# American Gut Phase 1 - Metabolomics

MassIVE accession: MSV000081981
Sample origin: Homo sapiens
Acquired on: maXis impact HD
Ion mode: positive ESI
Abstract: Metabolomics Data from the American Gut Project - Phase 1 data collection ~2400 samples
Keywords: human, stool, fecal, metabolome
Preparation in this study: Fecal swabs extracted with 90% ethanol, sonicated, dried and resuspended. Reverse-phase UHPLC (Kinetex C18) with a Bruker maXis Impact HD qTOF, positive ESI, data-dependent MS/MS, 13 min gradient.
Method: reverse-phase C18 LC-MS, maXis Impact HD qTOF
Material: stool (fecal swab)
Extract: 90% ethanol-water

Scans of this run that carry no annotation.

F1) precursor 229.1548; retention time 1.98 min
         m/e    Abundance
    116.0717          100
    229.1564           57
     86.0973           38
    148.0999            7
    182.0796            6
    190.0739            6
    213.9953            6
    186.9691            6
    142.9733            5
    175.1185            5

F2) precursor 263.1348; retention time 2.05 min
         m/e    Abundance
    261.1322          100
    263.1349           39
    131.0520           12
    132.0998           12
     86.0968            7
    223.9443            7
    244.9315            5
    148.0240            5
     79.0390            4
    162.0909            4

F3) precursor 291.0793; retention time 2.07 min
         m/e    Abundance
    289.0886          100
    291.0801           51
    189.1246           17
    231.0851           17
    178.9980            8
    207.0521            5
    224.9300            5
    159.0349            5
    133.0156            5
    229.0795            4

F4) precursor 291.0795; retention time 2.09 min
         m/e    Abundance
    289.0907          100
    291.0806           37
    231.0834           11
    145.0130            5
    143.1184            4
    239.0155            4
    280.9188            4
     86.1027            3
    247.0847            3
    132.0992            3

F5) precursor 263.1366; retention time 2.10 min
         m/e    Abundance
    261.1307          100
    263.1358           54
    158.0965            5
    193.0661            4
    208.0459            4
     91.0512            4
    153.8941            3
    247.2477            3
    203.1095            3
     86.0952            3

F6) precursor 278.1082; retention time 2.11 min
         m/e    Abundance
    276.1107          100
    215.1410           14
    258.2707           11
    276.0780           10
    100.1123            9
    260.9472            9
    275.1144            9
    233.0766            9
    193.9947            8
    141.9150            8

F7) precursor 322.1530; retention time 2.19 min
         m/e    Abundance
    303.1409          100
    322.1566           21
    304.1450           14
    178.9676            4
    320.2405            3
    160.0843            3
    271.2328            3
    295.0770            3
    183.1474            3
    182.0810            2

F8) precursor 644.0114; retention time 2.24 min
         m/e    Abundance
    644.0056          100
    281.0549           12
    639.0222           11
    217.1002           10
    636.8740           10
    604.9536           10
    131.0805            9
    192.9746            9
    587.8070            9
    254.9187            9

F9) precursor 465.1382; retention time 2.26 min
         m/e    Abundance
    465.1426          100
    462.2516           13
    307.0034           12
    381.0090           11
    328.1450           10
    358.9804           10
    283.1707            9
    438.2364            9
    395.0182            9
    145.0462            8

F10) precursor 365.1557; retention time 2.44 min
         m/e    Abundance
    365.1592          100
    363.1609           87
    185.1289            3
    363.0793            3
    204.0626            3
    215.1422            2
    225.0660            2
    179.1117            2
    361.1539            2
    182.9805            2

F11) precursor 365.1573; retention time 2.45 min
         m/e    Abundance
    363.1619          100
    365.1573           31
    305.1568            7
    306.1589            2
    363.0990            2

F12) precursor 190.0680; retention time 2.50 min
         m/e    Abundance
    190.0674          100
    161.0681           29
    139.0526           15
    155.0626           10
    127.0769            9
    166.9830            9
    168.9440            7
    162.9928            6
    136.9508            5
    147.9376            5

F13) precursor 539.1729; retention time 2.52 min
         m/e    Abundance
    539.1700          100
    419.2254           22
    391.1625           13
    241.1010           11
    302.9863           10
    291.1266            9
    127.0379            9
    133.0842            8
    369.2044            8
    209.2174            8

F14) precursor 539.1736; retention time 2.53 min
         m/e    Abundance
    539.1765          100
    419.2297           12
    303.1805            9
    298.2188            7
    349.0903            6
    102.1400            6
    352.1880            5
    266.8318            5
    524.2631            5
    257.0107            5

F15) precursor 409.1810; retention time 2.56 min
         m/e    Abundance
    407.1879          100
    409.1830           88
    236.0552            4
    226.9726            3
    199.9215            3
    393.2683            3
    356.1063            3
    350.1790            2
    275.1081            2
    301.9970            2

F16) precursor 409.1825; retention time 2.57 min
         m/e    Abundance
    409.1837          100
    407.1876           66
    349.1820            3
    101.0632            2
    190.0503            2
    366.1497            2
    147.1126            2
    352.8209            2
    235.2300            2
    173.0367            1

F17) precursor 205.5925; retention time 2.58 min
         m/e    Abundance
    161.0651          100
    183.0785           75
    163.0264           36
    139.0521           33
    189.0461           20
    145.0155           18
    116.9622           14
    117.0393           14
    161.0116           12
    163.0603           12

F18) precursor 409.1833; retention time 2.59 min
         m/e    Abundance
    407.1891          100
    409.1848           40
    349.1812            6

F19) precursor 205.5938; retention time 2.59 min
         m/e    Abundance
    183.0777          100
    161.0649           85
    139.0520           38
    163.0296           19
    189.0431           14
    145.0169           10
    148.0532           10
    141.0494            7
    100.9923            7
    136.0488            6

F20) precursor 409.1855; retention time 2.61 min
         m/e    Abundance
    407.1888          100
    349.1829           10
    409.1891            9

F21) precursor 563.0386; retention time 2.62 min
         m/e    Abundance
    293.0127          100
    294.0154           16
    295.0151           11
    481.2637            9
    271.0344            7
    311.0237            6
    482.2824            3
    259.1025            3
    363.0034            2
    295.0750            2

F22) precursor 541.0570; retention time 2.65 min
         m/e    Abundance
    271.0311          100
    156.0113           48
    272.0368           14
    273.0315           10
    157.0129            6
    432.1633            4
    271.1129            3
    479.2445            3
    362.9388            3
    193.0575            2

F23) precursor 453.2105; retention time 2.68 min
         m/e    Abundance
    453.2094          100
    451.2151           68
    392.9757            2
    223.0587            2
    233.1025            2
    320.1392            2
    414.0988            2
    271.0311            2
    357.9138            2
    233.0621            2

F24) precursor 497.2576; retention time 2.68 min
         m/e    Abundance
    497.2583          100
    453.2043           92
    479.2467           37
    409.1716           18
    189.0417           17
    495.2434           16
    277.0852           14
    151.9851           11
    419.1987           11
     84.0822            9

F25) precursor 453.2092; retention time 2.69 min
         m/e    Abundance
    453.2095          100
    451.2122           60
    363.1613            2
    364.1673            2
    407.1880            1

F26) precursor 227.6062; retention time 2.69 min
         m/e    Abundance
    205.0926          100
    207.0562           35
    183.0786           34
    161.0651           28
    145.0187           26
    189.0433           23
    181.0406           21
    163.0273           11
    206.0884            9
    225.0602            8

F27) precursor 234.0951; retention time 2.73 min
         m/e    Abundance
    234.0933          100
    205.0940           26
    152.0567           12
    181.0597           11
    183.0685           11
    146.0417           11
    139.0502           10
    147.0388            6
    225.0846            6
    158.9761            6

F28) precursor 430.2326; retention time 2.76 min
         m/e    Abundance
    415.2547          100
    133.0868           94
     89.0592           62
    103.0398           58
    177.1128           45
     87.0459           21
    221.1391           17
    416.2625           16
    147.0657           16
    235.1193           14

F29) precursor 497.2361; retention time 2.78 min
         m/e    Abundance
    497.2368          100
    495.2416           42
    273.7386            2
    445.3837            2
    215.1422            1
    266.8830            1
    267.1219            1
    242.1063            1
    375.2042            1
    135.0051            1

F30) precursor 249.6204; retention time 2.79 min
         m/e    Abundance
    227.1022          100
    233.0714           44
    161.0659           41
    145.0166           35
    189.0468           31
    205.0927           31
    163.0278           31
    207.0521           28
    183.0757           26
    228.1083           23

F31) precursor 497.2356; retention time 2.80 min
         m/e    Abundance
    497.2355          100
    495.2408           96
    437.2354            6
    438.2379            2

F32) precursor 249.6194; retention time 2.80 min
         m/e    Abundance
    227.1069          100
    205.0887           34
    233.0738           30
    183.0755           27
    161.0658           24
    207.0577           16
    145.0172           13
    174.0781           11
    208.0527           11
    189.0459           11

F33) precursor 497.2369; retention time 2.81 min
         m/e    Abundance
    495.2406          100
    497.2387           18
    437.2364           11
    438.2394            2

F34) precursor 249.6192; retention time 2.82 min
         m/e    Abundance
    227.1076          100
    189.0441          100
    205.0919          100
    233.0699           92
    183.0801           57
    139.0535           57
    145.0179           47
    163.0278           44
    207.0559           42
    161.0693           31

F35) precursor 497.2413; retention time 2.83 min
         m/e    Abundance
    495.2416          100
    437.2361           11
    497.2420            8
    438.2420            3

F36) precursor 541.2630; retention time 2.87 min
         m/e    Abundance
    541.2626          100
    539.2672           38
    381.0726            1
    524.1614            1
    239.1488            1
    245.1264            1
    272.1422            1
    279.0842            1
    174.0590            1
    212.0995            1

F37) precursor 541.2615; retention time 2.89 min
         m/e    Abundance
    541.2621          100
    539.2691           70
    481.2592            6
    482.2681            2
    343.0834            1
    437.2658            1

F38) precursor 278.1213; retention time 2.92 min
         m/e    Abundance
    278.1211          100
    205.0939           20
    145.0191           18
    207.0532           18
    161.0624           17
    205.0232           15
    204.0711           12
    168.0120           12
    146.0318           10
    174.0725           10

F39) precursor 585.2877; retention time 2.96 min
         m/e    Abundance
    585.2889          100
    583.2930           38
    211.1195            2
    319.1404            1
    525.2844            1
    169.1044            1
    231.0849            1
    395.2268            1
    528.2155            1
    578.7739            1

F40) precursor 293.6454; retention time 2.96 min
         m/e    Abundance
    271.1320          100
    227.1052           52
    189.0435           47
    233.0679           43
    161.0664           40
     89.0602           38
    277.0954           37
    183.0803           36
    251.0813           32
    207.0537           31

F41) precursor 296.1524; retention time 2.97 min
         m/e    Abundance
    296.1532          100
    207.0553           20
    294.1383           15
    145.0202           15
    134.0977           14
    218.0531           12
    181.0885           12
    184.0743           12
    272.1364           11
    279.0990           11

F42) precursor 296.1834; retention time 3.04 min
         m/e    Abundance
     89.0607          100
    133.0867           87
    177.1139           62
    124.0815           43
    102.0671           38
     80.0543           16
    221.1398           15
    155.1009           13
    146.1027            7
    131.0690            7

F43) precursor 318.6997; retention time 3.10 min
         m/e    Abundance
     89.0602          100
    133.0858           67
    177.1129           35
    155.1000           29
    102.0679           22
     80.0560           16
    124.0820           15
    111.0744            6
    134.0898            4
    146.0966            4

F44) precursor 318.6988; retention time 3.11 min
         m/e    Abundance
     89.0601          100
    133.0869           87
    177.1129           43
    155.1001           31
    124.0803           24
     80.0550           20
    102.0686           18
    164.1050            8
    199.1227            7
    146.0942            6

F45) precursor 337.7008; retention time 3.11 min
         m/e    Abundance
     89.0607          100
    144.0782           76
    166.0902           75
    133.0850           73
    188.1032           52
    329.1879           33
    177.1120           28
    207.0564           20
    251.0808           17
    233.0685           17

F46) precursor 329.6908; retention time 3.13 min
         m/e    Abundance
     89.0598          100
    144.0775           94
    166.0918           75
    133.0856           56
    188.1015           52
    177.1121           42
    221.1380           25
    254.1429            7
    134.0929            7
    232.1342            7

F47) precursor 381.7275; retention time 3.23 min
         m/e    Abundance
     89.0598          100
    133.0873           67
    373.2142           42
    177.1131           36
    210.1171           35
    166.0911           34
    188.1028           30
    144.0781           27
    232.1305           25
    221.1396           21

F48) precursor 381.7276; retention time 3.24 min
         m/e    Abundance
     89.0606          100
    133.0859           77
    373.2162           49
    188.1035           47
    166.0901           43
    144.0779           39
    177.1125           38
    232.1299           23
    210.1153           21
    362.7269           17

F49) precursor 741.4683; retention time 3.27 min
         m/e    Abundance
    741.4633          100
     89.0605           81
    133.0853           54
    723.4396           44
    177.1138           30
    724.4530           18
    113.0623           14
    222.1437           12
    725.4406           11
    309.2088            9

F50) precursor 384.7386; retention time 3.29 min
         m/e    Abundance
    133.0856          100
     89.0602           96
    124.0805           33
    177.1119           33
    155.0993           31
    221.1379           25
    102.0683           22
     80.0548           16
    146.0937           13
     87.0453            8

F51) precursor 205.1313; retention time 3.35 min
         m/e    Abundance
    205.1328          100
    178.1208           35
    118.9444            4
    135.1152            3
    159.0079            3

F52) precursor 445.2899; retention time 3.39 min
         m/e    Abundance
    133.0868          100
     89.0607           99
    177.1139           80
    436.7754           52
    428.2606           49
    221.1372           38
    166.0942           38
    188.1031           33
    428.7682           28
    443.2405           27

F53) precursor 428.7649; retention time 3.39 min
         m/e    Abundance
    133.0857          100
     89.0600           74
    177.1131           56
    155.0994           30
    124.0817           27
    221.1366           24
    102.0677           18
     80.0553           17
    199.1267           15
    243.1503           10

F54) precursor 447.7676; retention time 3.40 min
         m/e    Abundance
     89.0595          100
    133.0853           95
    439.2544           76
    177.1124           52
    188.1031           41
    428.2647           33
    221.1389           32
    254.1417           31
    166.0896           27
    210.1126           23

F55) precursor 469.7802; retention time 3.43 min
         m/e    Abundance
    133.0860          100
     89.0607           89
    177.1117           47
    461.2686           42
    188.1031           35
    458.7919           30
    450.2788           25
    210.1174           24
    232.1305           23
    254.1442           20

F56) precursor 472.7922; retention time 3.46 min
         m/e    Abundance
    133.0860          100
     89.0609           93
    177.1134           69
    221.1410           23
    155.0987           22
    102.0677           17
     80.0548           17
    199.1260           16
    124.0796           14
    243.1531           12

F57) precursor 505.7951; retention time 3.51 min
         m/e    Abundance
    133.0856          100
     89.0601           96
    177.1128           56
    221.1366           28
    144.0768           25
    188.1062           19
    243.1549           18
    166.0901           15
    265.1655           13
    254.1436           12

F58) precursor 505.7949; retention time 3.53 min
         m/e    Abundance
    133.0856          100
     89.0610           74
    177.1118           37
    144.0757           18
    199.1257           17
    166.0896           15
    188.1032           15
    232.1300           14
    210.1168           14
    155.0988           12

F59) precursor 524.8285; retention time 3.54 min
         m/e    Abundance
    133.0857          100
     89.0609           72
    523.2776           45
    177.1123           41
    221.1402           36
    199.1259           24
    166.0887           23
    243.1513           19
    210.1187           15
    188.1040           14

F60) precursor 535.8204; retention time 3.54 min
         m/e    Abundance
     89.0603          100
    133.0856           88
    527.3057           83
    177.1133           76
    524.8311           57
    527.8108           46
    535.8182           35
    254.1440           35
    144.0765           34
    232.1283           31

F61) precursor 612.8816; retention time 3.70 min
         m/e    Abundance
     89.0606          100
    133.0869           89
    177.1119           58
    221.1395           28
    611.3254           22
    612.8771           20
    166.0909           20
    243.1553           20
    254.1387           13
    188.1098           12

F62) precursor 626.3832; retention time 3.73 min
         m/e    Abundance
    623.0323          100
    133.0868           53
     89.0600           29
    177.1137           27
    221.1387           23
    624.0336           17
    265.1618           12
    541.0020           11
    623.8711            8
    199.1292            7

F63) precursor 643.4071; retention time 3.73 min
         m/e    Abundance
    133.0860          100
    177.1125           95
    634.8945           85
    643.4115           71
     89.0609           63
    637.3705           54
    635.4067           35
    221.1366           31
     87.0467           30
    637.8823           22

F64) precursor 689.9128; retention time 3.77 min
         m/e    Abundance
    689.9109          100
    687.4346           74
     89.0609           64
    687.9363           54
    133.0838           30
    678.9234           27
    177.1110           25
    679.4236           17
    681.4008           13
    265.1664           12

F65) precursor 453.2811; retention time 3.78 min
         m/e    Abundance
     89.0600          100
    133.0851           84
    177.1133           49
    155.0983           38
    215.1271           32
     80.0561           23
    221.1392           21
    102.0683           21
    435.2595           17
    144.0786           17

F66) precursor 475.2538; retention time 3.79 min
         m/e    Abundance
    475.2515          100
    133.0853           31
     89.0603           19
    177.1107           15
    221.1404            9
    232.1281            8
    210.1127            7
    144.0775            7
    124.0811            7
    188.1077            6

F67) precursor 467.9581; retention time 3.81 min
         m/e    Abundance
     89.0597          100
    133.0869           73
    215.1292           62
    177.1110           54
    435.2583           28
    102.0686           22
    221.1372           19
    453.2701           13
     87.0458           12
    168.1049           10

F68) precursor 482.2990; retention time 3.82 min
         m/e    Abundance
     89.0602          100
    133.0867           99
    177.1113           51
    221.1387           34
    124.0828           30
    146.0948           26
    166.0894           26
     80.0561           24
    155.0980           21
    215.1283           21

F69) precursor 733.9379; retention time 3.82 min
         m/e    Abundance
    733.9370          100
    731.4616           78
    133.0867           71
     89.0603           61
    177.1119           59
    731.9630           36
    722.9488           29
    725.4185           23
    725.9320           17
    221.1418           14

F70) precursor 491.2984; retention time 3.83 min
         m/e    Abundance
     89.0603          100
    177.1122           75
    133.0867           61
    489.2310           45
    155.0996           37
    102.0666           23
    144.0767           17
    146.0951           17
    188.1022           16
    124.0799           15

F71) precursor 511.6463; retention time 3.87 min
         m/e    Abundance
    215.1274          100
    133.0857           96
     89.0595           93
    177.1134           55
    124.0797           27
    166.0889           27
    479.2809           22
    221.1410           22
    102.0687           22
    254.1405           21

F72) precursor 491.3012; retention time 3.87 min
         m/e    Abundance
    133.0867          100
    489.2295           61
    177.1140           60
     89.0608           56
    155.1015           32
     80.0544           26
    199.1302           25
    146.0934           21
     87.0453           19
    102.0692           19

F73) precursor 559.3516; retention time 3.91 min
         m/e    Abundance
    215.1283          100
     89.0596           25
    133.0858           20
    559.3479           20
    523.3171           19
    541.3223           19
    177.1119           17
    303.1800           16
    557.3151           14
    259.1541           14

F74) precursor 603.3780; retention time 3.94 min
         m/e    Abundance
    215.1283          100
    603.3832           17
    216.1322           15
    259.1560           12
    567.3372           12
    133.0882           11
    585.3430           11
    303.1788           11
     89.0614            8
    586.3547            8

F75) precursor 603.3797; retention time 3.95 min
         m/e    Abundance
    215.1277          100
    603.3757           25
    259.1538           24
    567.3342           22
    216.1313           19
    585.3481           16
     89.0608           14
    303.1832           13
    347.2090           11
    586.3539            8

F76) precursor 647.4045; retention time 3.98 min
         m/e    Abundance
    215.1279          100
    259.1525           25
    133.0852           19
    647.4116           18
    629.3751           15
    216.1304           12
    611.3600           12
     89.0601           12
    303.1815           11
    197.1155            8

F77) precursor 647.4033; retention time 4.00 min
         m/e    Abundance
    215.1283          100
    611.3694           23
    647.4009           22
    133.0863           18
    303.1797           18
    216.1315           18
    629.3713           14
     89.0635           13
    259.1545           12
    197.1187            8

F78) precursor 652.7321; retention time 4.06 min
         m/e    Abundance
     89.0588          100
    177.1115           55
    221.1366           41
    199.1261           36
    133.0873           35
    243.1477           32
    144.0772           26
    190.1163           21
    133.0670           21
    274.1798           20

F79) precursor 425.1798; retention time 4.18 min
         m/e    Abundance
    425.1813          100
    365.1559           30
    215.1294           26
    223.1372           24
    305.1374           22
    133.0838           22
    423.2354           17
    233.1844           16
    285.1552           16
    343.9662           12

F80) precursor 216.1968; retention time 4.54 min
         m/e    Abundance
    216.1974          100
    174.1843           52
    113.0932           33
    175.1938           31
     87.0465           18
    164.9803           15
    210.1336           13
     95.0872           12
    198.1843            8
    133.9241            8

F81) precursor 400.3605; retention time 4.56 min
         m/e    Abundance
    400.3568          100
    398.3381           11
    377.0057            4
    171.0176            4
    394.1569            4
    398.1600            4
    147.0797            4
    398.1958            4
    301.2033            3
    356.9897            3

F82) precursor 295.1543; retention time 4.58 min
         m/e    Abundance
    295.1513          100
    235.1335           19
    177.1311           13
     97.0626           10
    148.9825           10
    186.8797            9
    137.0965            8
    159.1222            8
    175.1165            8
    143.0772            6

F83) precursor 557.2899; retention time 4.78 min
         m/e    Abundance
    557.2949          100
    541.3939           35
    117.0924           15
    175.1311            9
    293.2029            9
    521.2857            8
    363.1794            7
    555.2773            7
    179.0089            7
    217.1350            7

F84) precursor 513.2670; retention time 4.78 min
         m/e    Abundance
    513.2654          100
    510.2760           17
    511.2792           15
    303.9292           13
    472.9836           12
    271.0008           11
    461.3343           11
    121.0594           10
    271.0558           10
    461.1991           10

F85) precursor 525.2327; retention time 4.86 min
         m/e    Abundance
    525.2345          100
    145.0998           13
    465.2045           13
     81.0689           10
    203.1474            9
    215.1277            9
    143.0903            8
    225.1278            8
    523.2907            8
    177.1170            7

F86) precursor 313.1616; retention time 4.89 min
         m/e    Abundance
    313.1637          100
    129.0700           12
    311.1741           11
    151.1145           10
    209.1113            9
    143.0331            8
    311.2124            8
    152.1185            7
    168.9248            6
    238.1105            6

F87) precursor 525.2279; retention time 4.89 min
         m/e    Abundance
    525.2337          100
    465.2122           12
    405.1839           11
    523.2162           11
    203.1464           10
    241.1769            9
    523.2811            9
    287.2026            8
    500.7291            8
    407.2035            8

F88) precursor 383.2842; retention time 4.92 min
         m/e    Abundance
    171.1386          100
    365.2562           11
    172.1429            7
    381.1898            3
    133.0905            2

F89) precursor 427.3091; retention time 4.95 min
         m/e    Abundance
    171.1382          100
    409.2797           18
    172.1414           12
    410.2817            6
    427.3135            4
    133.0866            2
    177.1105            2

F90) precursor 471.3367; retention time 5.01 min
         m/e    Abundance
    171.1380          100
    453.3082           19
    172.1421           10
    454.3062            5
    133.0869            3
    177.1085            2
    469.2130            2

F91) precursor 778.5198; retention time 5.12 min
         m/e    Abundance
    171.1369          100
    778.5176           84
    761.4784           11
     89.0612           10
    775.4171            8
    133.0839            7
    660.4094            6
    639.3582            6
    721.2986            6
    221.1382            5

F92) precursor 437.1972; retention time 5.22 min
         m/e    Abundance
    437.1951          100
    394.1125           12
    430.1289           11
    222.9716           11
    434.9512           10
     98.9813            9
    412.1289            9
    391.1366            8
    365.2804            8
    407.1511            7

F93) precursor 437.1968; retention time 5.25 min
         m/e    Abundance
    437.1936          100
    428.1857           15
    203.1852           11
    416.1864           11
    412.1234           11
    389.1223           11
    373.1269            9
    430.1649            8
    113.0202            8
    197.1339            8

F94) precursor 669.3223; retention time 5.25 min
         m/e    Abundance
    357.1469          100
    669.3148           22
    358.1487           19
    359.1306           11
    612.4288           10
    667.3664            9
    490.3405            7
    280.2343            7
    560.3491            7
    650.1940            7

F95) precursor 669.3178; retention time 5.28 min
         m/e    Abundance
    357.1449          100
    669.3101           18
    358.1512           16
    343.1289           14
    572.3706           11
    359.1616           10
    221.1447           10
    337.1561            9
    339.1643            9
    489.3436            8

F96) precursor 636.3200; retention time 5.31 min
         m/e    Abundance
    199.1496          100
    559.2668           47
    259.1684           42
    319.1857           28
    579.2750           28
    321.1561           23
    519.2583           21
    200.1553           20
    560.2833           20
    257.1875           19

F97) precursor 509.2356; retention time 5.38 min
         m/e    Abundance
    509.2396          100
    337.2805           18
    135.0766           17
    185.1532           17
    329.1700           16
    118.0884           12
    309.2017           12
    450.2149           11
    449.2196           10
    197.0005            9

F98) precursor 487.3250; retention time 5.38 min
         m/e    Abundance
    487.3232          100
    175.1508           19
    426.1441           13
    351.2278           12
    413.2530           11
    349.1866           11
    484.7762            8
    133.1035            8
    249.1864            8
    215.1812            8

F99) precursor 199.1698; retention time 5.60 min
         m/e    Abundance
    199.1712          100
     85.1049            9
    112.9756            5
    135.9773            5
    183.1082            4

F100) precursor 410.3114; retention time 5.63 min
         m/e    Abundance
    199.1704          100
    393.2832           13
    200.1722           10
    394.2851            4
    133.0864            3
    171.1381            3

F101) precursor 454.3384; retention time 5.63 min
         m/e    Abundance
    199.1697          100
    437.3143           19
    200.1736           15
    454.3376            7
    438.3101            4
    171.1375            3
    371.1653            2

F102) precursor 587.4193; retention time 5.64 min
         m/e    Abundance
    199.1698          100
    569.3912           21
    587.4189           18
    200.1729           15
    133.0859            7
    570.3925            6
    584.2772            4
     89.0598            4
    177.1121            2
    585.2785            2

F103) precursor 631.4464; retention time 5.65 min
         m/e    Abundance
    199.1699          100
    631.4457           20
    200.1729           15
    613.4186           11
    133.0865            7
     89.0609            5
    614.4196            4
    177.1123            3

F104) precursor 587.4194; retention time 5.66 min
         m/e    Abundance
    199.1699          100
    587.4189           21
    569.3895           21
    200.1738           16
    570.3931            8
    133.0866            5
     89.0594            3
    584.2798            3
    177.1121            2

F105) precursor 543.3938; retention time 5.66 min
         m/e    Abundance
    199.1698          100
    525.3644           17
    200.1722           10
    543.3926            8
    526.3660            6
    177.1152            3
    133.0865            3
     89.0602            3

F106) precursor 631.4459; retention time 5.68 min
         m/e    Abundance
    199.1696          100
    631.4460           15
    200.1737           12
    613.4192           12
    133.0872            6
     89.0605            5
    614.4257            4
    177.1134            2

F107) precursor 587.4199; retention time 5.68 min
         m/e    Abundance
    199.1698          100
    569.3912           14
    200.1731           14
    587.4180           12
    570.3927            5
    133.0868            4
     89.0596            4
    584.2816            3

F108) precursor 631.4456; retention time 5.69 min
         m/e    Abundance
    199.1697          100
    631.4426           16
    200.1736           13
    613.4178           10
     89.0601            6
    133.0850            5
    614.4228            3
    177.1119            3

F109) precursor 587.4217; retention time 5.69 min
         m/e    Abundance
    199.1693          100
    200.1731           17
    569.3865           17
    587.4174           15
    133.0857            6
    570.3923            5
     89.0607            5
    584.2773            2
    177.1123            2

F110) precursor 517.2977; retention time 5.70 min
         m/e    Abundance
    517.3014          100
    184.0735           19
    104.1055            7
    125.0003            6
    363.1576            3
    459.2980            3
    131.0738            3
    185.0883            3
    411.4799            3
    148.0793            3

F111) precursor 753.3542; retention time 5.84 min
         m/e    Abundance
    695.3279          100
    573.2983           88
    635.3035           82
    751.3848           68
    633.3254           66
    313.2145           65
    253.1939           62
    515.2715           56
    124.0804           54
    314.2206           54

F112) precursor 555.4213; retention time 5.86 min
         m/e    Abundance
    501.3924          100
    145.1023           68
    553.2982           56
    161.1307           52
    465.3778           50
    467.3657           43
    133.0982           40
    281.2482           39
    149.1297           38
    511.9600           38

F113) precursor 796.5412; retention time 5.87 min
         m/e    Abundance
    796.5482          100
     89.0604            9
    792.5839            9
    794.5643            8
    793.5033            7
    254.1711            6
     87.0444            6
    385.1786            6
    133.0861            6
    157.1015            5

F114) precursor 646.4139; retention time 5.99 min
         m/e    Abundance
    646.4138          100
    547.3448           19
    213.1845            9
    476.3069            8
    363.2269            7
    644.4604            6
    644.4278            5
    221.1405            4
    364.2305            4
    177.1113            4

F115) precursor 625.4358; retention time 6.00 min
         m/e    Abundance
    622.0294          100
    623.0329           27
    540.0064           11
    623.3035            7
    625.4337            6
    393.9689            6
    323.2346            5
    245.9367            4
    525.3674            4
    477.9897            4

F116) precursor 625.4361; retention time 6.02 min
         m/e    Abundance
    622.0285          100
    623.0333           23
    540.0104            8
    623.3036            7
    625.4375            6
    323.2319            5
    477.9919            4
    227.9287            4
    413.9789            4
    331.9536            3

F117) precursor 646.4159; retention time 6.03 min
         m/e    Abundance
    646.4170          100
    547.3500           14
    476.3127           10
    363.2317            6
     89.0612            5
    548.3524            5
    430.3067            5
    644.4642            3
    213.1805            3
    319.1370            3

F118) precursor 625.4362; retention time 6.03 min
         m/e    Abundance
    622.0298          100
    623.0314           27
    540.0056            8
    623.3046            6
    245.9391            4
    558.0182            3
    477.9893            3
    267.9416            3
    331.9545            3
    475.9958            3
